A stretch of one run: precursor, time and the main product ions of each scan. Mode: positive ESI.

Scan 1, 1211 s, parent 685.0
m/z	INTENSITY
267.0	0.096
268.7	0.069
284.7	0.123
340.9	0.161
355.0	0.211
356.0	0.086
357.6	0.097
358.5	0.652
359.5	0.091
428.1	0.090
428.8	1.000
429.9	0.440
444.7	0.070
460.2	0.130

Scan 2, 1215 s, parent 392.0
m/z	INTENSITY
112.6	0.040
149.0	1.000
163.0	0.029
166.7	0.499
180.8	0.040
259.9	0.029
260.6	0.158
278.7	0.647
279.8	0.030

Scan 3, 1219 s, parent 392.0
m/z	INTENSITY
112.6	0.030
149.0	1.000
163.1	0.035
166.7	0.643
180.8	0.034
260.0	0.070
260.6	0.095
278.7	0.591

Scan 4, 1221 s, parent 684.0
m/z	INTENSITY
238.6	0.029
284.7	0.045
298.7	0.026
325.3	0.047
342.3	0.032
354.9	0.096
356.7	0.088
358.4	0.551
372.5	0.156
401.1	0.025
428.9	1.000
444.8	0.031
446.3	0.025
460.5	0.030

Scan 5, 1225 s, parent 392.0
m/z	INTENSITY
112.8	0.024
149.0	1.000
163.0	0.023
166.0	0.025
166.8	0.444
259.8	0.045
260.5	0.099
278.1	0.052
278.8	0.644
279.7	0.053

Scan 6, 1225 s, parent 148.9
m/z	INTENSITY
101.7	0.037
102.7	0.120
116.6	1.000
130.1	0.029
130.8	0.045
133.6	0.033
134.7	0.285
148.6	0.253

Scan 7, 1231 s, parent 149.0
m/z	INTENSITY
84.7	0.038
105.0	0.051
115.5	0.036
116.6	1.000
130.1	0.023
131.0	0.054
134.3	0.127

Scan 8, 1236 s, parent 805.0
m/z	INTENSITY
300.7	0.021
413.1	0.992
414.1	1.000
656.8	0.115
678.9	0.050
686.0	0.022
744.6	0.098
765.9	0.028

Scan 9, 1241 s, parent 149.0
m/z	INTENSITY
101.8	0.041
104.8	0.124
114.8	0.078
115.7	0.081
116.5	1.000
130.8	0.034
134.5	0.370

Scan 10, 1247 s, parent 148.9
m/z	INTENSITY
101.7	0.074
116.6	1.000
121.6	0.044
129.8	0.171
133.8	0.106
134.7	0.210
148.6	0.112

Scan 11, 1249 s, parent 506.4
m/z	INTENSITY
238.5	0.278
278.3	0.322
317.6	0.421
320.4	0.774
349.0	0.358
359.0	0.252
364.9	0.582
371.0	0.326
393.2	0.236
456.9	1.000
474.2	0.458
477.6	0.272
488.7	0.620
506.7	0.329

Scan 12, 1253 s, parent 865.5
m/z	INTENSITY
334.7	0.455
339.9	0.118
352.4	0.175
380.7	0.157
475.0	1.000
479.6	0.145
490.5	0.170
492.0	0.159
504.9	0.187
506.1	0.320
506.8	0.223
560.9	0.122
741.0	0.123
762.3	0.113

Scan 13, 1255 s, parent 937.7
m/z	INTENSITY
350.9	0.344
534.9	0.239
589.2	1.000
590.4	0.248
607.3	0.884
627.4	0.652
645.1	0.831
717.6	0.225
755.5	0.244
848.6	0.221
865.7	0.275
883.7	0.415
919.2	0.351
936.2	0.258

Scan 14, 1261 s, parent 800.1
m/z	INTENSITY
287.1	0.091
412.9	0.156
424.2	0.058
481.3	0.296
524.1	0.244
583.8	0.321
597.1	0.088
641.4	0.692
686.8	0.414
690.5	0.472
715.4	1.000
780.6	0.529
783.9	0.799
800.1	0.096

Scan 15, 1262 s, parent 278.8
m/z	INTENSITY
90.6	0.113
123.1	0.138
148.8	0.909
166.7	1.000
203.7	0.123
204.6	0.148
222.7	0.375
250.8	0.344
252.6	0.027
260.7	0.110
266.8	0.164

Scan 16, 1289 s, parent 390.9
m/z	INTENSITY
112.7	0.027
149.0	1.000
162.9	0.028
166.7	0.538
180.6	0.081
259.8	0.027
260.6	0.115
277.7	0.030
278.7	0.581

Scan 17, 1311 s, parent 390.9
m/z	INTENSITY
112.5	0.037
149.0	1.000
163.0	0.033
166.7	0.552
180.7	0.039
259.8	0.028
260.5	0.118
278.0	0.028
278.7	0.637

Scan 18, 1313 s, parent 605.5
m/z	INTENSITY
278.6	0.053
369.5	0.149
410.4	0.048
425.7	0.381
437.2	0.050
482.8	0.141
493.0	0.314
493.7	0.111
514.1	0.060
549.2	0.458
549.8	0.088
595.1	1.000
596.0	0.104
602.3	0.035

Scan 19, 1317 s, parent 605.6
m/z	INTENSITY
306.7	0.076
362.4	0.048
369.7	0.262
370.8	0.045
410.0	0.078
425.4	0.259
426.2	0.093
447.0	0.048
464.7	0.076
482.9	0.251
493.1	0.600
549.4	0.699
595.0	1.000
596.1	0.222

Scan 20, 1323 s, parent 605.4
m/z	INTENSITY
257.8	0.048
329.1	0.054
354.0	0.070
369.6	0.122
370.6	0.110
410.2	0.074
425.1	0.070
425.7	0.326
483.0	0.172
493.1	0.530
495.4	0.047
549.2	0.502
595.0	1.000
595.9	0.093

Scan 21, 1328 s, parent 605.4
m/z	INTENSITY
306.2	0.075
352.4	0.095
369.5	0.162
409.9	0.136
418.6	0.157
425.3	0.236
426.0	0.229
436.8	0.118
483.0	0.203
493.1	0.612
513.9	0.075
549.3	0.592
595.0	1.000
596.2	0.112

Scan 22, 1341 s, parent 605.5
m/z	INTENSITY
265.8	0.048
313.7	0.082
362.6	0.059
369.6	0.185
425.6	0.258
426.3	0.053
437.1	0.072
478.6	0.054
483.0	0.143
493.2	0.544
513.8	0.062
549.3	0.629
595.0	1.000
596.1	0.136

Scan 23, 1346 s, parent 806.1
m/z	INTENSITY
302.0	0.036
360.1	0.035
413.1	0.583
414.0	1.000
415.1	0.413
431.3	0.036
432.3	0.088
446.6	0.035
474.8	0.034
610.1	0.027
672.0	0.047
713.4	0.054
737.4	0.030
759.1	0.080

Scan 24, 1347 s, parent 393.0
m/z	INTENSITY
113.7	0.029
149.0	1.000
150.0	0.755
151.2	0.038
165.8	0.058
166.8	0.390
167.8	0.239
180.3	0.030
260.1	0.050
261.3	0.114
262.0	0.047
278.9	0.297
279.8	0.663
280.8	0.089

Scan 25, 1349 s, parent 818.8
m/z	INTENSITY
396.9	0.103
414.0	0.184
533.4	0.034
623.2	1.000
703.4	0.052
705.7	0.366
727.1	0.098
734.8	0.059
738.3	0.085
749.8	0.148
758.2	0.221
772.2	0.501
774.2	0.184
808.2	0.090

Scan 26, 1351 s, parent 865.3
m/z	INTENSITY
316.6	0.084
322.4	0.077
334.6	0.086
346.6	0.086
366.0	0.214
366.6	0.078
380.4	0.250
394.3	0.143
474.9	0.626
492.2	0.577
503.5	0.100
505.1	0.251
506.3	1.000
703.3	0.126

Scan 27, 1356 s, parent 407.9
m/z	INTENSITY
128.1	0.150
129.1	0.198
148.9	0.217
165.1	0.108
166.8	0.292
278.6	1.000
326.8	0.280
327.8	0.607
329.0	0.100
352.4	0.210
378.6	0.110
388.9	0.530
391.1	0.167
406.2	0.107

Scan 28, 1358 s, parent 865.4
m/z	INTENSITY
334.6	0.133
348.5	0.057
352.2	0.142
363.0	0.105
366.6	0.117
380.5	0.178
475.0	0.657
487.6	0.065
489.4	0.061
491.8	0.140
492.4	0.124
506.3	1.000
707.4	0.058
865.6	0.065

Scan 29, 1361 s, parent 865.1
m/z	INTENSITY
334.5	0.343
348.6	0.159
352.1	0.274
365.8	0.145
379.3	0.190
380.5	0.252
475.0	1.000
490.4	0.245
491.8	0.256
501.2	0.209
506.5	0.917
552.0	0.104
729.4	0.233
847.8	0.133

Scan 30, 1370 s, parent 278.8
m/z	INTENSITY
149.1	0.375
166.5	1.000
180.8	0.176
205.0	0.042
213.6	0.072
249.9	0.066
251.2	0.197
252.5	0.117

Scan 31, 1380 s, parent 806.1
m/z	INTENSITY
382.1	0.054
413.1	0.573
414.0	1.000
415.2	0.397
506.5	0.056
524.8	0.028
537.7	0.085
641.3	0.041
731.1	0.037
732.7	0.084
748.8	0.155
758.8	0.109
759.6	0.045
775.3	0.033

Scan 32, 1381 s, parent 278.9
m/z	INTENSITY
148.9	0.564
166.7	1.000
204.5	0.045
223.0	0.066
232.9	0.149
246.6	0.024
260.3	0.108
279.1	0.033

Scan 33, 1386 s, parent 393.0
m/z	INTENSITY
113.9	0.033
149.0	1.000
150.0	0.478
163.9	0.034
166.7	0.464
167.7	0.228
168.6	0.040
258.8	0.038
259.8	0.041
260.5	0.086
261.4	0.102
278.8	0.268
279.8	0.679
280.7	0.152

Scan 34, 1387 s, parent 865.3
m/z	INTENSITY
334.0	0.074
334.7	0.195
352.3	0.152
366.6	0.096
379.2	0.095
380.3	0.085
394.5	0.063
475.0	0.856
488.4	0.053
491.0	0.141
492.0	0.361
504.3	0.109
505.4	0.184
506.4	1.000

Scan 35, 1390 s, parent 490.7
m/z	INTENSITY
183.6	0.090
248.9	0.060
262.9	0.078
265.1	0.077
266.8	0.863
273.7	0.123
350.7	0.063
364.7	0.110
378.0	0.175
378.8	1.000
407.6	0.076
409.6	0.162
410.4	0.472
490.6	0.076

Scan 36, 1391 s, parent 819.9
m/z	INTENSITY
403.0	0.733
429.0	0.791
478.7	0.772
609.6	0.433
623.8	1.000
630.7	0.986
644.6	0.319
675.5	0.666
699.5	0.409
709.4	0.614
713.2	0.349
716.5	0.701
775.4	0.862
805.0	0.658

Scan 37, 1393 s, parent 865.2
m/z	INTENSITY
334.5	0.177
347.8	0.074
348.7	0.122
352.4	0.179
362.9	0.071
366.4	0.148
475.0	0.854
488.3	0.059
489.9	0.061
491.2	0.162
492.2	0.374
505.2	0.080
506.2	1.000
507.0	0.084

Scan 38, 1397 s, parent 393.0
m/z	INTENSITY
112.8	0.049
149.0	1.000
150.0	0.810
151.0	0.165
162.8	0.039
166.7	0.696
167.8	0.477
181.2	0.085
260.4	0.188
261.4	0.172
278.0	0.038
278.8	0.529
279.8	0.923
280.8	0.094

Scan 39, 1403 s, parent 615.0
m/z	INTENSITY
238.5	0.085
260.8	0.093
276.9	0.080
308.9	0.220
318.7	0.203
331.6	0.093
388.7	0.065
450.5	0.615
457.0	0.312
464.0	0.122
484.8	0.084
499.7	0.205
515.6	0.195
569.0	1.000

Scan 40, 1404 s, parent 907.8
m/z	INTENSITY
298.4	0.400
344.6	0.263
360.5	0.408
428.9	0.531
535.2	0.388
549.7	0.286
609.2	0.326
685.4	0.210
782.3	0.230
837.7	0.331
889.5	0.225
891.4	0.406
906.1	0.216
907.6	1.000

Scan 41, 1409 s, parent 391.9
m/z	INTENSITY
112.5	0.048
149.0	1.000
162.9	0.054
166.8	0.553
180.7	0.037
259.9	0.069
260.6	0.147
278.7	0.773
279.8	0.024

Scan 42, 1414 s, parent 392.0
m/z	INTENSITY
112.7	0.047
149.0	1.000
163.0	0.061
166.8	0.394
180.7	0.057
259.7	0.030
260.5	0.127
278.7	0.735

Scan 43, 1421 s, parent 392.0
m/z	INTENSITY
112.6	0.031
149.0	1.000
150.1	0.020
163.0	0.030
166.1	0.052
166.8	0.418
180.7	0.069
259.7	0.060
260.6	0.174
278.7	0.708
279.8	0.044

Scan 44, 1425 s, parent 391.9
m/z	INTENSITY
112.6	0.070
149.0	1.000
150.0	0.024
162.9	0.043
166.1	0.045
166.8	0.488
180.8	0.088
260.4	0.241
278.1	0.081
278.8	0.630
293.2	0.022

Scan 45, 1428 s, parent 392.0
m/z	INTENSITY
112.6	0.055
149.0	1.000
150.0	0.039
162.8	0.036
166.7	0.650
180.8	0.047
259.2	0.022
260.3	0.157
278.7	0.757
279.7	0.024

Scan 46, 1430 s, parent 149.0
m/z	INTENSITY
85.2	0.055
92.6	0.083
102.0	0.072
115.9	0.152
116.6	1.000
129.8	0.209
131.1	0.170
134.0	0.128
134.7	0.465

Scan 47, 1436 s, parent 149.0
m/z	INTENSITY
72.8	0.038
103.9	0.072
116.6	1.000
129.6	0.086
133.0	0.077
134.7	0.160
148.8	0.153

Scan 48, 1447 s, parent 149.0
m/z	INTENSITY
72.6	0.025
83.8	0.043
101.8	0.030
115.2	0.054
116.6	1.000
129.8	0.079
130.6	0.042
134.4	0.285

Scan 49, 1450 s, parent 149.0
m/z	INTENSITY
87.7	0.041
101.6	0.034
116.6	1.000
130.8	0.060
134.3	0.297
148.9	0.024

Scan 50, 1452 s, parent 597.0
m/z	INTENSITY
249.8	0.180
305.6	1.000
354.2	0.756
418.0	0.277
462.8	0.144
466.8	0.558
484.0	0.171
494.3	0.200
498.6	0.211
541.2	0.187
552.8	0.252
571.6	0.118
579.0	0.121
593.1	0.201

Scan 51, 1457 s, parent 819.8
m/z	INTENSITY
428.9	0.121
492.9	0.147
512.7	0.169
522.2	0.157
565.9	0.153
624.0	1.000
640.2	0.337
654.2	0.131
720.6	0.155
758.1	0.151
763.5	0.153
774.3	0.214
804.7	0.203
819.5	0.171

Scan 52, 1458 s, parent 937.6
m/z	INTENSITY
423.1	0.365
497.2	0.425
547.0	0.466
563.7	0.413
589.1	1.000
607.3	0.693
627.2	0.384
645.3	0.954
663.4	0.384
769.5	0.420
771.4	0.600
773.2	0.394
866.6	0.659
883.9	0.385

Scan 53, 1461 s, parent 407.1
m/z	INTENSITY
148.6	0.486
163.9	0.189
166.8	1.000
182.7	0.212
276.8	0.194
278.8	0.266
290.8	0.472
296.7	0.443
320.8	0.531
354.1	0.131
379.4	0.429
383.8	0.440
387.0	0.260
395.6	0.500

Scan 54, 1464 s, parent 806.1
m/z	INTENSITY
371.0	0.066
413.1	0.833
414.1	1.000
415.2	0.376
492.2	0.147
507.2	0.197
651.1	0.237
674.1	0.094
698.4	0.272
758.1	0.069
759.3	0.229
776.1	0.119
787.6	0.151
790.5	0.149

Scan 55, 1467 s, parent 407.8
m/z	INTENSITY
149.0	0.367
160.7	0.088
166.6	0.200
230.8	0.138
236.5	0.114
251.1	0.567
276.6	0.326
278.7	1.000
365.7	0.132
368.4	0.589
369.4	0.209
376.7	0.174
389.0	0.479
392.6	0.117

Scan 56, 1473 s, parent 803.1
m/z	INTENSITY
412.2	0.312
412.9	0.217
433.9	0.142
476.0	0.168
506.3	0.406
540.1	0.025
608.1	1.000
622.9	0.424
645.2	0.239
670.7	0.465
675.8	0.244
689.7	0.348
734.5	0.281

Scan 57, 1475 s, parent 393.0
m/z	INTENSITY
112.7	0.058
149.0	1.000
150.1	0.548
164.0	0.058
166.8	0.617
167.8	0.320
180.6	0.049
259.9	0.046
260.6	0.065
261.4	0.246
262.7	0.053
278.8	0.325
279.8	0.977
280.7	0.139

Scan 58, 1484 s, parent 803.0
m/z	INTENSITY
412.6	0.043
428.1	0.072
486.2	0.164
541.9	0.049
605.2	0.192
613.9	0.060
644.9	1.000
646.1	0.134
689.7	0.085
700.4	0.070
722.9	0.324
788.6	0.047
791.4	0.053

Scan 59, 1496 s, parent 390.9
m/z	INTENSITY
112.8	0.025
149.0	1.000
163.1	0.041
165.5	0.025
166.7	0.446
180.7	0.042
260.4	0.157
278.7	0.657

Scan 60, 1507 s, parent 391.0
m/z	INTENSITY
112.6	0.027
149.0	1.000
163.0	0.073
166.8	0.466
180.7	0.033
260.4	0.194
278.0	0.033
278.7	0.687

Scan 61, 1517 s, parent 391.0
m/z	INTENSITY
112.5	0.030
148.4	0.040
149.0	1.000
163.0	0.059
166.7	0.527
180.8	0.034
260.4	0.149
278.7	0.657

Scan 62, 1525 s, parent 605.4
m/z	INTENSITY
313.7	0.191
369.5	0.286
370.7	0.069
410.1	0.072
418.5	0.077
425.4	0.386
464.3	0.077
476.9	0.153
478.4	0.066
482.7	0.116
493.0	0.463
549.2	0.567
595.0	1.000
596.1	0.172

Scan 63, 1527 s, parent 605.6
m/z	INTENSITY
313.6	0.133
352.2	0.055
369.2	0.050
369.9	0.259
384.5	0.051
424.5	0.089
425.7	0.563
478.5	0.076
482.9	0.199
493.0	0.322
493.7	0.069
549.3	0.801
595.1	1.000
596.2	0.169

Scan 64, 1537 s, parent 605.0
m/z	INTENSITY
236.7	0.076
369.7	0.237
425.7	0.224
439.8	0.098
461.9	0.091
464.2	0.092
469.3	0.146
490.5	0.075
493.1	0.209
505.6	0.104
514.6	0.120
549.0	0.334
594.5	0.090
595.1	1.000

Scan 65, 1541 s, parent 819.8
m/z	INTENSITY
354.2	0.269
355.8	0.337
427.7	0.170
484.7	1.000
504.1	0.681
508.0	0.199
548.8	0.223
563.9	0.174
590.2	0.618
624.5	0.266
645.7	0.983
772.6	0.368
773.6	0.429
819.5	0.706

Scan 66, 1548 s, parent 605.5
m/z	INTENSITY
306.5	0.075
354.9	0.047
360.9	0.053
369.6	0.271
385.3	0.065
425.6	0.574
437.2	0.077
463.9	0.072
482.9	0.273
493.0	0.546
493.6	0.066
549.1	0.572
595.0	1.000
596.1	0.118

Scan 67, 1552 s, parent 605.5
m/z	INTENSITY
306.4	0.056
313.5	0.114
369.5	0.165
410.1	0.092
418.9	0.063
425.7	0.349
426.3	0.106
463.7	0.091
482.9	0.260
493.1	0.519
496.0	0.060
549.2	0.724
595.0	1.000
596.0	0.136

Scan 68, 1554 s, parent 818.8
m/z	INTENSITY
285.4	0.062
315.1	0.316
364.0	0.309
365.1	0.078
460.7	0.042
476.2	0.091
494.0	0.378
507.6	1.000
547.1	0.184
622.9	0.057
623.8	0.271
657.0	0.260
674.9	0.272
772.5	0.141

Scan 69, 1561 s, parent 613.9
m/z	INTENSITY
216.2	0.331
268.9	0.220
366.8	0.436
377.6	0.509
386.5	0.912
401.6	1.000
417.8	0.516
420.7	0.428
454.6	0.408
472.1	0.311
494.0	0.377
494.7	0.475
575.2	0.700
611.0	0.269

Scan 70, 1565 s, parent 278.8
m/z	INTENSITY
148.9	0.562
149.6	0.023
166.7	1.000
180.6	0.106
204.8	0.140
222.9	0.092
247.3	0.080
249.0	0.264
254.6	0.046
259.7	0.033
260.7	0.052
279.0	0.111

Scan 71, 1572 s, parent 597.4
m/z	INTENSITY
185.9	0.278
242.1	0.270
249.8	0.254
305.6	0.700
306.3	0.268
353.7	0.260
361.6	0.447
417.6	1.000
466.8	0.538
484.3	0.494
485.3	0.336
497.7	0.609
541.4	0.665
579.1	0.724

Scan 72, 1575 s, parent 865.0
m/z	INTENSITY
334.7	0.333
351.9	0.221
362.8	0.098
365.8	0.284
394.6	0.136
474.9	0.566
482.0	0.108
489.7	0.178
491.2	0.186
492.2	0.896
503.4	0.113
505.1	0.123
506.0	1.000
507.5	0.096

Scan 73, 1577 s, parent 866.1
m/z	INTENSITY
316.9	0.103
334.6	0.159
348.6	0.085
351.9	0.098
352.5	0.126
366.5	0.073
380.2	0.085
474.9	0.750
488.6	0.089
490.5	0.075
491.4	0.133
492.2	0.479
505.6	0.176
506.4	1.000

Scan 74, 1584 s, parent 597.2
m/z	INTENSITY
354.4	0.997
355.0	0.400
361.7	0.849
368.5	0.684
386.4	0.763
417.6	0.771
448.7	0.602
466.9	1.000
480.6	0.685
484.9	0.485
498.4	0.541
550.0	0.458
568.9	0.568
579.1	0.689

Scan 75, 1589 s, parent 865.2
m/z	INTENSITY
317.2	0.126
334.4	0.523
366.5	0.352
369.2	0.208
375.9	0.125
380.1	0.222
475.0	1.000
479.5	0.125
489.7	0.270
492.1	0.271
503.1	0.163
505.8	0.707
506.5	0.740
753.2	0.146

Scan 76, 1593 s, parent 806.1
m/z	INTENSITY
366.8	0.050
413.1	0.789
414.0	1.000
415.0	0.697
421.9	0.099
447.5	0.092
475.0	0.104
491.4	0.047
567.3	0.048
671.8	0.067
685.1	0.112
759.1	0.241
769.0	0.066
782.1	0.066

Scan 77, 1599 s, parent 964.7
m/z	INTENSITY
355.3	0.296
519.3	0.353
617.2	0.751
627.1	0.418
631.3	1.000
635.3	0.510
649.3	0.793
799.4	0.685
801.5	0.453
805.0	0.462
893.4	0.497
911.3	0.525
947.5	0.413
964.4	0.458

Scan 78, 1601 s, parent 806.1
m/z	INTENSITY
413.1	0.677
414.1	1.000
415.0	0.258
445.6	0.025
506.4	0.093
511.8	0.032
603.0	0.020
610.0	0.070
731.0	0.082
759.3	0.283
774.2	0.021
787.4	0.030
788.6	0.065
805.8	0.031

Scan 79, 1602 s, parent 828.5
m/z	INTENSITY
437.2	0.258
462.8	0.339
590.5	0.331
678.8	0.086
726.9	0.287
732.4	0.585
778.4	1.000
789.9	0.742
811.5	0.477

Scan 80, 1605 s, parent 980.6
m/z	INTENSITY
345.5	0.478
359.6	0.344
414.9	0.204
428.9	0.887
429.6	0.043
504.0	0.158
545.1	1.000
576.9	0.350
622.1	0.788
753.6	0.344
945.4	1.000
961.3	0.277

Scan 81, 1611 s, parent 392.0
m/z	INTENSITY
112.5	0.048
149.0	1.000
150.0	0.031
163.0	0.038
166.8	0.430
180.7	0.079
259.7	0.029
260.5	0.161
278.7	0.750

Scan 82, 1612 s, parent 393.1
m/z	INTENSITY
112.7	0.053
149.1	1.000
150.0	0.335
150.9	0.137
162.9	0.053
166.8	0.317
167.8	0.376
168.8	0.071
180.6	0.041
260.4	0.085
261.4	0.071
279.0	0.234
279.8	0.817
280.9	0.114

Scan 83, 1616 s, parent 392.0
m/z	INTENSITY
112.5	0.024
149.0	1.000
163.0	0.030
166.1	0.028
166.8	0.495
180.7	0.030
260.4	0.144
278.0	0.022
278.7	0.695

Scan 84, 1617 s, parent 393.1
m/z	INTENSITY
149.1	1.000
150.0	0.604
151.0	0.191
162.9	0.068
166.7	0.474
167.7	0.644
168.6	0.086
181.6	0.093
259.8	0.072
261.3	0.297
262.5	0.077
278.8	0.417
279.7	0.902
280.7	0.306

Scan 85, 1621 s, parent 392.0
m/z	INTENSITY
112.6	0.038
149.0	1.000
163.0	0.033
166.7	0.524
180.8	0.031
260.5	0.157
278.7	0.667

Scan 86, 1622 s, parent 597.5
m/z	INTENSITY
242.5	0.224
298.4	0.165
305.6	0.538
354.8	0.725
361.7	0.745
386.5	0.280
417.7	0.644
462.6	0.312
466.7	0.664
485.5	0.181
497.9	0.322
541.3	0.279
578.9	1.000
595.3	0.516

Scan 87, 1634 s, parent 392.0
m/z	INTENSITY
112.7	0.037
149.0	1.000
162.9	0.041
166.7	0.532
180.8	0.045
260.5	0.142
278.1	0.060
278.8	0.613
279.6	0.040

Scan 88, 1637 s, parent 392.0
m/z	INTENSITY
112.6	0.049
149.0	1.000
163.0	0.044
166.2	0.029
166.8	0.581
180.7	0.030
260.2	0.192
260.8	0.028
278.7	0.656

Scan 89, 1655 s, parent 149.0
m/z	INTENSITY
72.8	0.098
101.5	0.051
102.6	0.055
105.4	0.300
116.6	1.000
134.5	0.512
148.7	0.265

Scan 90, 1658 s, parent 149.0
m/z	INTENSITY
72.8	0.049
85.0	0.038
115.9	0.087
116.7	1.000
130.0	0.193
134.7	0.089

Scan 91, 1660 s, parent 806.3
m/z	INTENSITY
301.3	0.075
411.3	0.084
413.2	0.612
414.0	1.000
415.1	0.526
445.4	0.120
475.1	0.180
491.9	0.098
506.3	0.066
572.9	0.073
629.2	0.171
634.7	0.094
759.1	0.314
759.8	0.069

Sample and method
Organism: Pseudomonas aeruginosa
Acquired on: LCQ Advantage
Preparation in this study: Culture extracts fractionated into seven fractions (A-G), each run in triplicate; LC-MS/MS on an LCQ Advantage ion trap.
Study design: Pseudomonas aeruginosa PA14 was grown with or without the bile acid taurolithocholic acid (TLCA) to see how it alters specialized metabolism. Extracts were separated into fractions A-G and analysed by tandem MS, with media-only and media plus TLCA controls.
Strain: PA14
Treatment: untreated
Dataset: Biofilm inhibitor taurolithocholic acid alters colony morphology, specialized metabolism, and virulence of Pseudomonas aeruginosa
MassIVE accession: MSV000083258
